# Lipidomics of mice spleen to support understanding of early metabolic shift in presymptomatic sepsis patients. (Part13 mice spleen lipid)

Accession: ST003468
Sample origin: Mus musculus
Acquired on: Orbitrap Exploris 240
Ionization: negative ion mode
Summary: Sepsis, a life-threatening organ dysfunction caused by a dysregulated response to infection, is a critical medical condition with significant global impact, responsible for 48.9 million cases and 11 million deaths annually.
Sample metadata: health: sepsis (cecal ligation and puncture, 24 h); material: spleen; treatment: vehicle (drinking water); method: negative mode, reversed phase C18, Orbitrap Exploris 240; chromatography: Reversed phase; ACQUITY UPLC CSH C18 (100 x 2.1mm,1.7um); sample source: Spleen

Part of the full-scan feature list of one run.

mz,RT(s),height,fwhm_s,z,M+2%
863.535,566,1.2e5,13,-,-
1018.494,566,1.1e5,13,1,-
271.007,566,1.1e5,55,-,-
794.547,566,5.4e5,15,-,-
856.538,566,2.8e5,13,1,19
941.553,566,2.3e5,14,-,-
821.565,566,2.1e5,15,1,20
1132.479,566,1.6e5,13,1,-
864.532,566,1.2e5,11,1,-
934.533,567,8.3e5,14,1,-
888.536,567,1.7e5,16,-,-
1008.538,567,1.2e5,13,-,-
797.549,567,1.1e5,13,1,-
1002.520,568,4.8e5,15,-,-
1085.128,568,4.8e5,11,1,99
995.502,568,1.4e5,16,1,-
1063.488,568,1.4e5,13,-,-
1090.125,568,1.1e5,10,1,-
801.613,568,1.1e5,11,1,-
1064.492,568,2.1e5,15,1,24
924.508,568,1.8e5,12,-,-
889.545,568,1.5e5,12,-,-
956.522,568,1.2e5,14,-,-
992.493,569,1.4e5,15,-,-
930.521,569,1.1e5,16,-,-
1003.523,570,2.6e5,14,-,-
796.547,570,2.5e5,15,-,-
1070.508,570,2.3e5,13,1,-
936.538,570,1.3e5,13,-,-
728.523,570,1.0e5,9,1,-
981.136,570,7.6e5,10,-,-
983.135,570,5.9e5,10,1,36
990.166,570,4.6e5,9,1,64
1025.203,570,1.4e5,11,-,-
933.214,571,2.0e5,9,-,-
863.162,571,1.8e5,9,1,-
1031.118,571,1.4e5,7,-,-
1030.117,571,1.3e5,9,-,-
996.188,571,1.1e5,9,1,-
889.251,571,1.0e5,8,1,61
1021.200,572,8.2e5,11,1,85
908.208,572,8.1e5,10,1,46
934.216,572,2.0e5,9,1,60
960.078,572,1.9e5,8,-,-
1011.195,572,1.0e5,7,1,-
943.184,572,5.9e5,10,1,108
1006.124,572,4.9e5,12,1,78
889.197,572,1.9e5,10,-,-
890.198,572,1.7e5,10,1,55
994.180,572,1.0e5,11,-,-
962.079,573,3.0e5,8,1,60
977.170,573,2.8e5,12,1,74
827.628,573,1.5e5,10,1,-
1032.123,573,1.2e5,10,-,-
1048.014,573,1.2e5,9,1,-
970.202,574,3.5e5,11,1,70
996.095,574,3.2e5,11,1,97
921.150,574,3.1e5,10,1,68
875.145,574,2.0e5,13,1,86
925.148,574,1.0e5,7,-,-
760.528,574,2.2e5,9,1,-
973.199,574,1.7e5,10,-,-
1000.091,574,1.3e5,11,-,-
750.543,575,8.0e5,13,1,15
802.127,575,1.1e5,11,-,-
1095.219,576,1.3e5,9,1,79
982.225,578,1.1e5,12,1,-
872.499,579,1.5e5,11,1,-
801.126,579,1.5e5,12,-,-
810.526,580,1.8e5,12,1,-
595.100,580,1.3e5,11,-,-
940.486,580,1.0e5,22,1,-
661.369,580,6.8e5,9,1,71
652.473,580,3.0e5,8,1,-
697.346,580,2.0e5,7,1,95
494.106,580,1.9e5,50,1,32
492.109,580,1.9e5,52,-,-
981.224,580,1.4e5,11,-,-
681.427,581,2.7e5,9,1,-
1027.160,581,2.4e5,10,1,-
595.488,581,1.3e5,9,1,-
834.527,581,1.2e5,9,1,-
671.398,582,5.2e5,9,1,37
848.498,582,1.3e5,10,1,52
906.555,583,1.2e5,14,-,-
985.552,584,3.0e5,9,1,-
926.513,584,1.9e5,12,-,-
743.139,584,1.5e5,10,-,-
858.526,584,6.9e5,10,-,-
990.566,584,2.3e5,12,-,-
1014.090,584,2.1e5,8,1,63
461.116,584,1.9e5,8,1,-
776.555,584,1.7e5,14,1,-
920.496,585,4.1e5,10,1,-
844.562,585,3.2e5,11,1,42
988.483,585,2.2e5,11,1,-
593.122,585,1.8e5,10,-,-
491.359,585,1.5e5,10,1,-
1053.539,585,1.5e5,12,1,-
744.139,585,1.3e5,9,1,-
871.581,585,1.3e5,12,-,-
1120.523,585,1.1e5,12,1,-
1085.128,585,5.3e5,8,1,95
923.581,585,4.6e5,11,1,8
297.047,585,1.1e5,9,-,-
968.570,585,1.1e5,10,1,33
859.529,586,3.6e5,10,1,-
1013.089,586,2.4e5,7,-,-
894.155,586,2.0e5,24,1,56
239.903,586,1.5e5,14,-,-
912.550,586,1.4e5,12,1,65
995.074,586,1.4e5,12,-,-
1114.507,586,1.3e5,12,1,-
318.937,586,1.0e5,17,-,-
984.549,587,5.0e5,12,-,-
1052.535,587,2.8e5,10,-,-
960.548,587,1.7e5,14,1,20
927.516,587,1.1e5,10,-,-
899.581,587,1.6e5,14,1,-
228.960,587,1.2e5,128,-,-
991.569,587,1.1e5,12,1,-
997.077,589,1.4e5,11,-,-
820.563,589,1.2e5,12,-,-
1028.536,589,1.1e5,12,-,-
898.578,589,3.3e5,14,-,-
992.074,589,1.8e5,9,1,-
1056.044,591,2.3e5,9,1,106
996.076,591,1.7e5,12,-,-
977.152,591,1.6e5,9,1,77
998.076,591,1.5e5,11,-,-
963.119,591,4.6e5,9,1,75
1048.012,591,3.8e5,9,1,56
1037.119,591,3.1e5,8,1,76
982.044,591,2.6e5,9,1,94
880.606,592,8.2e5,11,1,16
690.508,592,3.0e5,10,1,12
986.043,592,1.8e5,8,1,70
263.889,592,1.7e5,72,-,-
816.555,592,1.5e5,9,1,-
1046.014,593,3.2e5,8,1,-
1071.167,593,2.4e5,9,1,92
967.110,593,1.4e5,11,-,-
1139.154,593,1.1e5,10,-,-
1074.165,595,1.3e5,10,1,36
219.845,595,7.9e5,72,-,-
221.842,595,5.4e5,73,-,-
207.837,595,4.6e5,40,-,-
255.822,595,2.2e5,38,-,-
1140.155,595,1.2e5,9,1,63
968.104,595,1.1e5,11,1,44
205.840,596,4.7e5,39,-,-
793.554,596,2.8e5,22,-,-
219.892,596,1.3e5,40,-,-
736.528,597,2.1e5,13,1,14
257.819,599,2.1e5,39,-,-
297.869,599,1.0e5,36,-,-
215.868,603,4.3e5,73,-,-
209.834,603,1.7e5,36,-,-
1082.120,603,1.7e5,5,1,95
352.854,603,1.5e5,3,-,-
303.939,603,1.4e5,36,-,-
221.889,603,1.3e5,37,-,-
1097.198,603,1.4e5,11,1,76
748.528,604,4.8e5,13,1,-
743.139,604,1.8e5,13,-,-
1019.181,604,1.7e5,10,1,-
984.206,604,1.2e5,14,1,-
814.559,604,1.1e5,12,1,-
1021.183,605,2.4e5,11,1,51
766.539,606,2.0e5,11,1,-
983.205,606,1.5e5,12,-,-
555.384,607,3.1e5,9,-,-
724.528,607,2.4e5,11,-,-
608.526,607,1.6e5,9,1,-
223.840,607,1.3e5,52,-,-
744.139,607,1.2e5,11,-,-
803.105,608,2.9e5,10,1,58
1072.095,608,2.0e5,13,1,-
772.594,608,2.0e5,9,-,-
1138.064,608,1.6e5,10,1,-
595.100,608,1.5e5,9,1,43
261.892,609,2.7e5,71,-,-
1074.093,609,2.2e5,11,-,-
725.532,609,1.3e5,11,-,-
1136.066,609,1.2e5,11,-,-
882.553,609,1.2e5,11,1,-
893.155,609,8.6e5,9,1,78
1028.536,609,2.2e5,12,1,22
1029.195,609,1.9e5,6,1,63
1128.168,609,1.3e5,8,1,49
556.388,609,1.2e5,9,-,-
1127.168,609,1.1e5,9,-,-
847.581,609,1.1e5,12,1,-
875.145,610,6.5e5,9,1,69
898.578,610,6.4e5,11,1,16
1007.165,610,4.1e5,9,1,80
960.549,610,3.8e5,11,1,18
1079.187,610,3.0e5,9,1,86
1102.087,610,2.2e5,10,1,48
1003.170,610,2.0e5,9,1,43
1100.088,610,1.8e5,9,1,-
1001.172,610,1.5e5,9,1,-
888.549,610,1.2e5,11,1,45
1053.167,610,9.9e4,15,-,-
820.562,611,2.2e5,12,1,44
966.565,611,2.1e5,13,1,19
1075.093,611,1.6e5,11,1,37
1092.059,611,1.5e5,11,1,66
1036.118,611,1.4e5,7,1,90
1091.062,611,1.2e5,9,-,-
1011.152,611,1.1e5,5,-,-
1137.067,611,1.1e5,10,-,-
857.610,613,3.0e5,19,-,-
784.511,613,1.4e5,15,-,-
856.606,616,5.6e5,18,-,-
953.121,616,1.4e5,13,1,83
1198.029,617,1.5e5,9,1,66
1196.031,617,1.0e5,9,-,-
1197.032,619,1.0e5,9,-,-
508.876,621,1.1e5,42,-,-
926.081,622,4.3e5,7,1,99
937.110,622,2.9e5,9,-,-
918.051,622,1.3e5,6,1,73
570.847,622,1.1e5,40,-,-
916.053,622,1.1e5,5,1,-
917.185,623,5.0e5,7,1,65
736.528,623,4.7e5,11,1,17
939.109,623,1.4e5,8,-,-
378.918,623,1.1e5,40,-,-
988.045,623,5.1e5,8,-,-
818.568,624,1.1e5,7,1,-
903.152,624,3.7e5,7,1,61
977.157,624,2.4e5,9,1,85
1023.202,624,1.6e5,9,1,-
970.201,624,1.4e5,5,-,-
762.567,625,3.3e5,9,-,-
980.156,625,1.0e5,7,-,-
1086.129,626,3.8e5,10,1,65
943.185,626,1.0e5,7,1,-
1085.128,626,3.2e5,10,-,-
1103.117,626,1.9e5,16,-,-
789.144,626,1.7e5,9,-,-
821.155,626,1.4e5,6,-,-
889.194,626,1.2e5,7,1,-
491.359,626,1.2e5,6,-,-
1206.170,626,1.1e5,16,-,-
922.077,627,8.3e5,2,1,106
996.080,627,4.9e5,3,1,104
936.110,627,4.8e5,9,-,-
1007.124,627,4.1e5,3,-,-
1123.180,627,3.9e5,5,-,-
1142.084,627,3.9e5,19,-,-
1113.147,627,3.6e5,4,-,-
231.932,627,3.0e5,4,-,-
1122.180,627,3.0e5,3,-,-
1130.182,627,2.6e5,3,-,-
727.107,627,2.2e5,10,1,56
1141.159,627,2.2e5,5,-,-
1133.126,627,2.1e5,4,-,-
1192.156,627,2.0e5,7,-,-
1158.148,627,1.6e5,6,1,-
957.464,627,1.5e5,12,-,-
991.044,627,1.5e5,8,1,-
940.106,627,1.3e5,3,-,-
1011.199,627,1.1e5,5,-,-
817.157,628,7.1e5,10,1,89
1032.471,628,3.5e5,12,1,-
1145.199,628,3.1e5,13,-,-
1112.149,628,2.9e5,10,-,-
1176.151,628,2.7e5,12,1,-
1069.219,628,2.3e5,13,1,-
1130.112,628,2.1e5,19,-,-
1025.442,628,1.8e5,10,-,-
1146.084,628,1.8e5,22,-,-
790.145,628,1.7e5,6,1,-
201.071,628,1.7e5,10,-,-
365.884,628,1.6e5,11,-,-
1150.125,628,1.6e5,18,-,-
1152.128,628,1.5e5,16,-,-
928.512,628,1.3e5,5,-,-
945.182,628,1.3e5,8,-,-
1087.425,628,1.2e5,4,-,-
970.440,628,1.2e5,11,-,-
907.207,628,5.1e5,9,1,82
864.506,628,3.5e5,12,1,-
966.195,628,2.7e5,7,1,66
898.503,628,2.2e5,12,-,-
203.074,628,2.2e5,12,-,-
912.467,628,1.9e5,9,1,-
875.144,628,1.4e5,6,-,-
770.550,628,1.3e5,8,-,-
462.116,628,1.3e5,4,-,-
1012.200,628,1.1e5,4,-,-
507.121,628,1.1e5,9,-,-
1072.144,628,1.1e5,6,-,-
1095.442,628,1.1e5,6,-,-
852.515,628,1.1e5,14,-,-
820.156,629,2.8e5,8,-,-
1102.211,629,1.7e5,14,-,-
918.487,629,1.6e5,12,-,-
1080.174,629,1.5e5,10,-,-
970.501,629,1.4e5,11,1,-
1163.203,629,1.4e5,14,-,-
1039.231,629,1.1e5,12,-,-
830.544,629,1.0e5,10,-,-
964.484,630,8.0e5,10,1,21
203.087,630,5.4e5,12,-,-
1164.124,630,5.3e5,14,1,-
1146.198,630,4.1e5,8,1,-
1139.235,630,3.9e5,13,1,48
1174.152,630,3.0e5,12,-,-
461.116,630,2.1e5,10,-,-
980.458,630,1.8e5,11,1,-
1102.117,630,1.7e5,18,-,-
763.568,630,1.7e5,11,-,-
1112.099,630,1.5e5,9,-,-
1059.233,630,1.4e5,10,-,-
1149.199,630,1.3e5,9,-,-
892.484,630,1.2e5,12,-,-
1115.061,630,1.2e5,14,-,-
1114.209,630,1.1e5,10,-,-
1166.122,630,7.1e5,14,1,57
241.056,630,5.9e5,8,-,-
902.513,630,5.7e5,10,1,19
224.027,630,5.5e5,8,-,-
1021.219,630,5.4e5,8,1,-
389.094,630,4.4e5,8,1,-
1175.151,630,4.2e5,10,-,-
824.497,630,3.9e5,12,1,-
1143.084,630,3.2e5,19,-,-
1138.243,630,2.6e5,11,-,-
880.519,630,2.6e5,10,1,-
850.500,630,2.4e5,10,-,-
1153.130,630,2.1e5,12,1,-
1131.116,630,2.0e5,18,-,-
1060.231,630,1.8e5,7,1,-
789.613,630,1.5e5,10,-,-
1106.189,630,1.4e5,7,-,-
1026.108,630,1.4e5,8,3,-
1027.444,630,1.3e5,11,-,-
1101.212,631,4.5e5,14,-,-
851.512,631,2.6e5,10,-,-
1056.245,631,2.0e5,8,-,-
1070.146,631,1.8e5,10,1,-
1071.217,631,1.7e5,8,-,-
240.059,632,7.7e5,8,1,-
225.025,632,4.1e5,9,-,-
1100.459,632,1.7e5,12,-,-
954.458,632,1.6e5,12,-,-
1087.251,632,1.1e5,9,-,-
1022.446,632,1.1e5,14,1,-
767.589,632,1.1e5,7,-,-
1106.031,632,1.1e5,4,-,-
1062.169,632,1.1e5,7,-,-
1029.168,632,1.0e5,14,-,-
388.097,632,7.0e5,8,-,-
1111.106,632,5.2e5,17,-,-
1144.083,632,3.6e5,18,1,-
1137.246,632,3.0e5,12,-,-
886.480,632,2.4e5,11,1,42
1050.251,632,2.3e5,11,-,-
1122.132,632,2.0e5,9,-,-
1132.122,632,1.6e5,15,-,-
434.872,632,1.4e5,194,-,-
829.534,632,1.4e5,11,-,-
1208.168,632,1.3e5,10,-,-
914.475,632,1.3e5,5,-,-
919.495,632,1.3e5,10,-,-
1115.221,632,1.2e5,8,-,-
1113.225,632,1.2e5,8,-,-
1164.201,632,1.1e5,15,1,-
810.526,632,1.0e5,13,-,-
1151.126,633,2.2e5,14,-,-
1094.441,633,2.1e5,12,-,-
1026.149,633,2.0e5,3,-,-
1148.197,633,1.6e5,12,-,-
1162.428,633,1.4e5,14,-,-
1079.170,633,1.2e5,9,-,-
1067.219,634,2.0e5,13,1,-
826.497,634,2.0e5,12,-,-
1182.128,634,1.9e5,11,1,-
1069.144,634,1.8e5,12,-,-
928.518,634,1.5e5,7,-,-
911.463,634,1.7e5,12,-,-
1207.169,634,1.6e5,16,-,-
239.949,635,7.2e5,3,-,-
1121.137,635,6.6e5,10,-,-
1123.177,635,5.3e5,3,-,-
205.988,635,4.6e5,5,-,-
1141.156,635,3.0e5,2,-,-
231.932,635,2.9e5,3,-,-
1137.145,635,2.8e5,12,1,73
1184.128,635,2.4e5,3,-,-
1158.145,635,2.2e5,5,1,69
998.079,635,2.0e5,4,-,-
1193.163,635,1.7e5,2,-,-
997.078,635,1.7e5,3,-,-
1133.124,635,1.2e5,6,-,-
1108.173,635,1.0e5,13,-,-
750.543,636,1.0e5,8,-,-
